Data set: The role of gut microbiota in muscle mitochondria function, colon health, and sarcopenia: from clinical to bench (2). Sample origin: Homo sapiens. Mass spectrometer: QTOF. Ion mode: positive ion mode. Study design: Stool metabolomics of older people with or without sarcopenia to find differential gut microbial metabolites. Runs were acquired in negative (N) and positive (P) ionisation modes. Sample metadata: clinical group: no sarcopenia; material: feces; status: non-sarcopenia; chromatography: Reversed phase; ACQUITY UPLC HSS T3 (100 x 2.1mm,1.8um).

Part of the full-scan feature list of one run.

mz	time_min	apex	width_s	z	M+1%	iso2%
130.065	4.07	3.7e3	3	1	13	-
222.076	4.07	1.3e3	4	-	-	-
359.157	4.10	2.6e3	5	1	19	-
182.081	4.10	1.9e3	5	-	-	-
337.174	4.10	1.7e3	5	1	21	-
243.091	4.12	3.6e3	3	-	-	-
247.144	4.19	1.7e3	3	-	-	-
385.212	4.26	4.6e3	3	1	20	-
407.193	4.26	1.4e3	3	-	-	-
218.212	4.29	5.3e4	3	1	8	1
261.114	4.30	5.3e3	3	1	12	26
230.073	4.30	2.5e3	3	1	16	32
415.222	4.34	1.4e3	3	1	33	-
185.115	4.36	9.3e4	7	1	5	-
163.133	4.36	1.7e4	8	1	9	-
107.070	4.36	5.7e3	8	-	-	-
261.102	4.36	4.2e3	5	-	-	-
89.060	4.37	4.9e3	9	-	-	-
275.131	4.40	9.5e3	4	1	15	27
230.073	4.40	3.4e3	4	1	15	30
262.238	4.40	1.1e4	3	1	13	-
448.342	4.41	1.1e4	3	1	21	4
445.232	4.42	1.1e3	3	-	-	-
281.005	4.43	8.9e3	3	1	9	5
237.154	4.48	1.6e5	3	1	8	1
178.117	4.48	3.9e4	3	1	9	-
473.299	4.48	2.1e4	2	1	20	3
259.135	4.48	1.9e4	3	1	9	-
163.093	4.48	1.2e3	3	-	-	-
177.110	4.49	1.8e4	3	-	-	-
220.127	4.49	2.0e3	4	-	-	-
275.109	4.49	1.8e3	4	-	-	-
236.147	4.49	3.9e3	3	-	-	-
176.103	4.49	1.5e3	4	-	-	-
306.264	4.50	1.4e3	3	-	-	-
868.503	4.51	3.6e3	3	1	35	8
225.148	4.51	1.6e3	4	-	-	-
265.141	4.51	1.5e3	3	-	-	-
852.509	4.54	8.1e3	3	1	38	8
418.212	4.55	2.7e3	4	1	25	-
